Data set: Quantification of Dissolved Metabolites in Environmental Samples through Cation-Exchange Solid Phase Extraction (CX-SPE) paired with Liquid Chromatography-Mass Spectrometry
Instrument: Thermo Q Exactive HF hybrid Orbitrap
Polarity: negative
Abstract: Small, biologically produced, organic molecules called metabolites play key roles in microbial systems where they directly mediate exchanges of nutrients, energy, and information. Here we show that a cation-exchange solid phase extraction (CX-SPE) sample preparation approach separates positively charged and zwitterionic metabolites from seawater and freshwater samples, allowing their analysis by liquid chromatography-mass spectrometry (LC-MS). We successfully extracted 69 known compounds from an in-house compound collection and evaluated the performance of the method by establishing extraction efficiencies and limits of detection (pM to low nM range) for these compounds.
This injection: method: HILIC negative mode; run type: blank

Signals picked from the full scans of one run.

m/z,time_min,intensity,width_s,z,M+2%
140.965,2.88,2.1e5,10,-,-
136.862,2.88,1.5e5,9,-,-
221.801,2.88,7.9e4,9,-,-
227.223,2.88,6.9e4,10,-,-
216.830,2.88,6.6e4,6,-,-
105.935,2.88,6.0e4,8,-,-
224.944,2.88,5.0e4,10,-,-
338.993,2.88,4.7e4,6,-,-
205.867,2.90,2.0e5,6,-,-
214.833,2.90,1.5e5,6,-,-
212.835,2.90,1.2e5,7,-,-
130.930,2.90,1.0e5,7,-,-
127.896,2.90,1.0e5,10,-,-
223.798,2.90,9.6e4,8,-,-
81.952,2.90,9.4e4,9,-,-
61.036,2.90,8.4e4,20,-,-
225.796,2.90,5.6e4,8,-,-
528.004,2.90,5.0e4,7,-,-
173.828,2.90,4.6e4,9,-,-
428.838,2.90,4.5e4,6,-,-
527.983,2.90,4.3e4,6,-,-
426.839,2.90,4.1e4,7,-,-
122.962,2.90,3.5e4,7,-,-
140.962,2.91,1.0e5,8,-,-
205.017,2.91,5.5e4,34,-,-
313.931,2.91,4.3e4,11,-,-
171.831,2.93,1.7e5,8,-,-
265.157,2.93,4.0e4,52,-,-
153.981,2.94,2.3e5,16,-,-
338.910,2.94,3.9e4,8,-,-
63.961,2.94,3.5e4,8,-,-
201.022,2.96,2.2e5,16,-,-
212.017,2.96,6.1e4,40,-,-
113.060,2.97,6.8e4,41,-,-
420.171,2.97,5.0e4,5,-,-
207.050,2.97,4.0e4,9,-,-
78.973,2.97,3.4e4,10,-,-
269.249,2.97,3.4e4,20,-,-
61.003,2.99,8.7e4,35,-,-
227.218,2.99,5.9e4,22,-,-
114.068,3.02,8.5e4,17,-,-
257.240,3.02,4.8e4,11,-,-
228.070,3.02,3.9e4,14,-,-
241.085,3.02,3.8e4,7,-,-
185.154,3.02,3.8e4,39,-,-
117.020,3.02,3.4e4,6,-,-
137.046,3.04,7.0e4,5,-,-
155.035,3.04,6.3e4,56,-,-
94.004,3.04,4.8e4,7,-,-
205.051,3.04,4.5e4,9,-,-
193.073,3.04,3.8e4,8,-,-
148.062,3.05,7.0e4,13,-,-
155.946,3.05,4.4e4,43,-,-
158.054,3.05,3.6e4,5,-,-
225.077,3.07,5.0e4,18,-,-
96.044,3.07,4.5e4,22,-,-
128.054,3.08,8.4e4,14,-,-
127.039,3.10,1.4e5,42,-,-
215.002,3.10,6.8e4,7,-,-
261.113,3.10,5.1e4,11,-,-
379.138,3.10,4.5e4,36,-,-
164.986,3.11,8.9e4,12,-,-
61.017,3.11,8.4e4,7,-,-
228.932,3.11,3.6e4,4,-,-
130.057,3.13,5.7e4,8,-,-
202.073,3.15,1.4e5,24,-,-
229.018,3.15,9.0e4,19,-,-
79.029,3.15,8.0e4,7,-,-
193.073,3.15,5.2e4,12,-,-
199.062,3.15,5.0e4,15,-,-
176.094,3.15,4.4e4,42,-,-
137.054,3.15,4.3e4,7,-,-
227.057,3.15,4.3e4,44,-,-
76.987,3.16,1.0e5,8,-,-
150.030,3.16,5.5e4,39,-,-
101.035,3.16,4.3e4,60,-,-
164.065,3.16,4.0e4,11,-,-
61.009,3.16,3.7e4,27,-,-
218.105,3.16,3.7e4,5,-,-
179.093,3.16,3.6e4,11,-,-
88.003,3.18,5.6e4,16,-,-
170.082,3.18,3.7e4,16,-,-
175.062,3.19,2.4e5,24,-,-
190.073,3.19,1.5e5,37,-,-
200.094,3.19,1.4e5,24,-,-
89.013,3.19,1.3e5,21,-,-
210.078,3.19,1.3e5,11,-,-
156.056,3.19,1.0e5,12,-,-
169.053,3.19,8.6e4,27,-,-
227.105,3.19,6.9e4,52,-,-
230.105,3.19,6.8e4,20,-,-
200.057,3.19,6.7e4,31,-,-
179.057,3.19,5.9e4,6,-,-
187.073,3.19,5.7e4,14,-,-
326.188,3.19,5.2e4,69,-,-
240.101,3.19,4.9e4,9,-,-
93.028,3.19,4.7e4,10,-,-
242.105,3.19,4.5e4,22,-,-
135.987,3.19,4.2e4,11,-,-
151.006,3.19,4.0e4,12,-,-
226.074,3.19,3.9e4,26,-,-
172.070,3.19,3.9e4,13,-,-
78.973,3.19,3.9e4,19,-,-
126.952,3.21,1.1e5,9,-,-
189.089,3.21,5.0e4,9,-,-
121.059,3.21,3.9e4,45,-,-
166.014,3.21,3.8e4,50,-,-
213.023,3.22,2.5e5,22,-,-
214.081,3.22,1.7e5,9,-,-
83.049,3.22,5.6e4,45,-,-
128.009,3.22,4.7e4,11,-,-
207.050,3.24,5.1e4,12,-,-
152.034,3.24,4.7e4,9,-,-
134.972,3.24,3.8e4,14,-,-
239.093,3.24,3.7e4,34,-,-
180.077,3.24,3.4e4,13,-,-
230.043,3.26,8.2e4,15,-,-
154.050,3.26,3.4e4,14,-,-
134.071,3.27,1.5e5,25,-,-
148.070,3.27,9.4e4,19,-,-
168.030,3.27,4.5e4,16,-,-
82.960,3.27,4.2e4,31,-,-
123.067,3.29,1.7e5,11,-,-
137.035,3.29,1.6e5,39,-,-
162.078,3.29,1.5e5,26,-,-
104.024,3.29,9.9e4,6,-,-
176.057,3.29,5.6e4,58,-,-
147.030,3.29,5.3e4,39,-,-
137.071,3.29,4.4e4,40,-,-
178.054,3.29,3.9e4,41,-,-
119.048,3.29,3.6e4,15,-,-
100.960,3.30,5.4e4,23,-,-
115.050,3.30,4.2e4,23,-,-
124.059,3.30,3.4e4,7,-,-
158.035,3.30,3.4e4,11,-,-
134.864,3.32,1.2e5,23,-,-
229.145,3.32,4.5e4,44,-,-
167.053,3.33,1.4e5,48,-,-
141.000,3.33,1.2e5,24,-,-
93.045,3.33,8.9e4,40,-,-
240.089,3.33,4.2e4,19,-,-
125.071,3.33,3.9e4,48,-,-
181.051,3.33,3.7e4,10,-,-
215.082,3.33,3.4e4,9,-,-
61.027,3.35,7.5e4,11,-,-
292.192,3.37,3.6e4,11,-,-
154.080,3.37,3.5e4,20,-,-
122.024,3.38,1.2e5,48,-,-
136.039,3.38,4.9e4,10,-,-
285.271,3.38,4.1e4,80,-,-
182.046,3.38,3.6e4,25,-,-
251.105,3.38,3.4e4,24,-,-
61.027,3.40,7.4e4,9,-,-
115.029,3.40,6.8e4,12,-,-
201.089,3.40,6.0e4,19,-,-
166.957,3.40,5.9e4,67,-,-
261.113,3.40,3.7e4,23,-,-
170.072,3.40,3.6e4,29,-,-
160.991,3.41,1.1e5,12,-,-
88.039,3.41,6.5e4,27,-,-
129.030,3.41,4.9e4,10,-,-
346.872,3.41,4.6e4,24,-,-
201.998,3.41,3.7e4,7,-,-
226.018,3.41,3.7e4,8,-,-
184.991,3.41,3.6e4,20,-,-
112.069,3.41,3.6e4,21,-,-
214.018,3.44,7.8e4,19,-,-
181.991,3.44,5.5e4,16,-,-
227.211,3.44,5.0e4,21,-,-
168.030,3.44,4.0e4,33,-,-
134.046,3.44,3.9e4,31,-,-
76.987,3.46,1.0e5,6,-,-
138.030,3.46,4.9e4,12,-,-
228.070,3.46,4.2e4,45,-,-
198.078,3.47,1.6e5,14,-,-
176.082,3.47,6.2e4,51,-,-
94.040,3.47,5.9e4,7,-,-
95.984,3.47,4.1e4,17,-,-
138.986,3.49,6.1e4,13,-,-
199.097,3.49,5.1e4,113,-,-
164.065,3.49,3.8e4,10,-,-
288.909,3.51,3.7e4,21,-,-
183.992,3.52,6.3e4,10,-,-
257.116,3.52,3.8e4,6,-,-
214.081,3.54,2.0e5,11,-,-
188.094,3.54,9.0e4,10,-,-
125.899,3.54,8.0e4,19,-,-
134.059,3.54,6.8e4,52,-,-
149.083,3.54,5.9e4,10,-,-
163.006,3.54,5.3e4,14,-,-
215.093,3.54,5.0e4,28,-,-
147.030,3.54,4.6e4,20,-,-
205.073,3.54,3.4e4,9,-,-
223.073,3.54,3.3e4,8,-,-
144.056,3.55,1.7e5,15,-,-
128.941,3.55,8.5e4,8,-,-
255.100,3.55,4.8e4,18,-,-
137.071,3.55,3.9e4,13,-,-
191.057,3.55,3.8e4,12,-,-
142.014,3.58,4.6e4,10,-,-
312.172,3.58,4.5e4,40,-,-
226.018,3.58,3.5e4,10,-,-
141.074,3.62,6.1e4,16,-,-
96.984,3.63,1.9e5,114,-,-
122.035,3.65,2.4e5,6,-,-
66.009,3.65,2.2e5,8,-,-
69.008,3.65,9.3e4,8,-,-
111.008,3.65,3.4e4,27,-,-
87.019,3.66,5.3e4,30,-,-
61.017,3.66,5.2e4,20,-,-
154.014,3.66,4.9e4,7,-,-
242.013,3.68,6.5e4,12,-,-
215.002,3.71,2.3e5,10,-,-
93.018,3.71,6.7e4,4,-,-
230.013,3.71,4.9e4,10,-,-
170.082,3.71,4.6e4,30,-,-
94.962,3.71,4.0e4,39,-,-
210.059,3.73,2.4e5,20,-,-
127.075,3.73,7.7e4,8,-,-
155.071,3.73,6.4e4,6,-,-
225.981,3.74,1.7e5,7,-,-
157.011,3.74,5.3e4,27,-,-
313.931,3.74,4.3e4,24,-,-
134.972,3.74,4.2e4,89,-,-
205.050,3.74,4.1e4,17,-,-
103.039,3.77,1.0e5,25,-,-
227.208,3.77,6.1e4,18,-,-
250.145,3.77,4.0e4,39,-,-
135.035,3.77,3.8e4,7,-,-
155.988,3.79,1.4e5,6,-,-
221.154,3.79,6.0e4,119,-,-
209.987,3.79,5.5e4,4,-,-
226.990,3.79,4.4e4,5,-,-
82.960,3.79,4.0e4,23,-,-
122.975,3.79,4.0e4,9,-,-
124.001,3.79,3.9e4,16,-,-
166.093,3.79,3.3e4,54,-,-
121.954,3.80,8.7e4,8,-,-
93.972,3.80,7.0e4,10,-,-
66.017,3.80,6.4e4,8,-,-
165.041,3.80,5.6e4,68,-,-
158.126,3.80,5.1e4,48,-,-
124.059,3.80,3.5e4,18,-,-
141.961,3.82,7.9e4,8,-,-
170.975,3.82,6.0e4,8,-,-
106.980,3.82,4.9e4,7,-,-
184.062,3.84,1.4e5,12,-,-
95.951,3.84,8.7e4,8,-,-
188.939,3.84,7.5e4,124,-,-
212.877,3.84,6.8e4,37,-,-
187.073,3.84,5.6e4,23,-,-
137.071,3.84,5.0e4,14,-,-
96.044,3.84,4.5e4,22,-,-
386.183,3.84,4.5e4,32,-,-
257.116,3.84,4.1e4,8,-,-
153.030,3.84,3.8e4,22,-,-
187.081,3.84,3.5e4,8,-,-
243.088,3.84,3.3e4,8,-,-
162.067,3.85,1.8e5,15,-,-
134.071,3.85,1.5e5,8,-,-
191.093,3.85,9.3e4,13,-,-
174.067,3.85,7.4e4,46,-,-
84.027,3.85,6.0e4,13,-,-
258.921,3.85,5.7e4,65,-,-
199.062,3.85,4.8e4,10,-,-
94.962,3.85,4.5e4,23,-,-
99.019,3.87,2.5e5,9,-,-
95.024,3.87,2.4e5,13,-,-
65.997,3.87,2.2e5,38,-,-
107.024,3.87,2.2e5,38,-,-
93.008,3.87,2.1e5,12,-,-
116.024,3.87,2.0e5,11,-,-
189.078,3.87,1.9e5,15,-,-
69.008,3.87,1.6e5,6,-,-
97.040,3.87,1.5e5,16,-,-
141.000,3.87,1.4e5,88,-,-
135.055,3.87,1.1e5,21,-,-
146.035,3.87,1.0e5,12,-,-
94.040,3.87,9.3e4,8,-,-
125.035,3.87,9.2e4,61,-,-
76.003,3.87,7.5e4,7,-,-
188.057,3.87,7.4e4,11,-,-
243.100,3.87,7.1e4,33,-,-
164.046,3.87,6.7e4,26,-,-
147.030,3.87,6.1e4,11,-,-
100.003,3.87,5.8e4,47,-,-
154.061,3.87,5.5e4,9,-,-
211.062,3.87,4.1e4,6,-,-
112.051,3.87,4.1e4,17,-,-
208.043,3.87,3.6e4,36,-,-
209.999,3.88,1.1e5,47,-,-
164.035,3.88,8.4e4,8,-,-
110.975,3.88,5.3e4,8,-,-
176.057,3.88,4.4e4,9,-,-
227.057,3.88,4.4e4,54,-,-
137.054,3.88,3.5e4,11,-,-
115.025,3.90,1.9e5,3,-,-
76.987,3.90,1.2e5,8,-,-
84.044,3.90,9.0e4,14,-,-
212.131,3.90,6.7e4,6,-,-
193.073,3.90,4.2e4,10,-,-
141.066,3.90,3.7e4,7,-,-
113.023,3.91,6.4e4,7,-,-
162.030,3.91,3.6e4,8,-,-
146.071,3.93,2.1e5,15,-,-
172.062,3.93,2.1e5,12,-,-
89.013,3.93,2.1e5,11,-,-
225.089,3.93,1.7e5,13,-,-
187.062,3.93,1.5e5,26,-,-
216.089,3.93,1.3e5,15,-,-
133.040,3.93,1.3e5,10,-,-
158.072,3.93,1.3e5,6,-,-
156.056,3.93,1.2e5,10,-,-
210.078,3.93,1.2e5,14,-,-
142.040,3.93,9.5e4,24,-,-
229.084,3.93,7.5e4,14,-,-
61.027,3.93,7.1e4,24,-,-
218.105,3.93,6.7e4,15,-,-
61.017,3.93,5.8e4,7,-,-
241.084,3.93,5.0e4,34,-,-
182.047,3.93,5.0e4,9,-,-
146.046,3.93,4.9e4,12,-,-
178.062,3.93,4.8e4,63,-,-
215.093,3.93,4.3e4,9,-,-
158.035,3.93,4.3e4,14,-,-
172.051,3.93,4.3e4,8,-,-
240.089,3.93,3.7e4,8,-,-
177.041,3.93,3.5e4,12,-,-
203.056,3.93,3.4e4,8,-,-
135.067,3.95,2.1e5,24,-,-
185.083,3.95,1.3e5,12,-,-
160.051,3.95,1.2e5,26,-,-
199.073,3.95,1.0e5,14,-,-
160.062,3.95,9.6e4,15,-,-
203.093,3.95,7.9e4,11,-,-
134.059,3.95,7.3e4,15,-,-
155.035,3.95,6.6e4,14,-,-
152.046,3.95,6.4e4,22,-,-
117.045,3.95,5.9e4,19,-,-
211.074,3.95,5.7e4,7,-,-
147.056,3.95,5.3e4,15,-,-
139.937,3.95,3.7e4,22,-,-
116.958,3.95,3.6e4,30,-,-
134.046,3.95,3.5e4,20,-,-
161.083,3.96,1.5e5,15,-,-
167.053,3.96,1.3e5,13,-,-
161.046,3.96,1.2e5,13,-,-
201.089,3.96,7.3e4,26,-,-
149.083,3.96,5.1e4,34,-,-
160.070,3.96,3.9e4,14,-,-
151.051,3.96,3.8e4,27,-,-
145.983,3.96,3.7e4,26,-,-
248.080,3.98,3.7e4,12,-,-
82.953,3.99,8.9e4,8,-,-
205.050,3.99,3.4e4,11,-,-
170.082,4.01,4.2e4,31,-,-
346.872,4.01,3.5e4,6,-,-
194.076,4.02,1.0e5,41,-,-
269.249,4.02,4.0e4,12,-,-
148.070,4.02,3.9e4,24,-,-
125.071,4.02,3.6e4,6,-,-
199.007,4.04,3.9e4,56,-,-
326.115,4.04,3.5e4,12,-,-
124.001,4.04,3.5e4,46,-,-
143.107,4.06,2.1e5,280,-,-
216.994,4.06,4.8e4,24,-,-
226.010,4.06,4.3e4,14,-,-
119.060,4.07,1.7e5,5,-,-
202.073,4.07,1.4e5,20,-,-
162.022,4.07,1.2e5,24,-,-
196.065,4.07,1.1e5,60,-,-
156.056,4.07,1.0e5,13,-,-
133.059,4.07,9.1e4,34,-,-
95.060,4.07,5.9e4,24,-,-
223.073,4.07,5.6e4,18,-,-
251.105,4.07,5.5e4,16,-,-
125.899,4.07,5.4e4,36,-,-
189.089,4.07,4.9e4,19,-,-
178.062,4.07,3.7e4,30,-,-
269.103,4.07,3.4e4,8,-,-
90.009,4.09,2.3e5,4,-,-
198.078,4.09,2.3e5,6,-,-
119.024,4.09,9.3e4,21,-,-
199.062,4.09,5.1e4,17,-,-
230.105,4.09,4.8e4,18,-,-
147.019,4.09,4.7e4,59,-,-
82.960,4.09,3.9e4,9,-,-
207.050,4.09,3.8e4,27,-,-
123.901,4.10,1.3e5,71,-,-
188.094,4.10,1.0e5,25,-,-
237.089,4.10,8.4e4,32,-,-
114.028,4.10,6.0e4,15,-,-
252.100,4.10,5.2e4,21,-,-
131.061,4.10,4.4e4,10,-,-
159.030,4.10,4.3e4,28,-,-
381.204,4.12,1.6e5,109,-,-
194.906,4.13,1.2e5,86,-,-
286.912,4.13,9.4e4,84,-,-
212.018,4.13,7.2e4,68,-,-
312.172,4.13,4.5e4,44,-,-
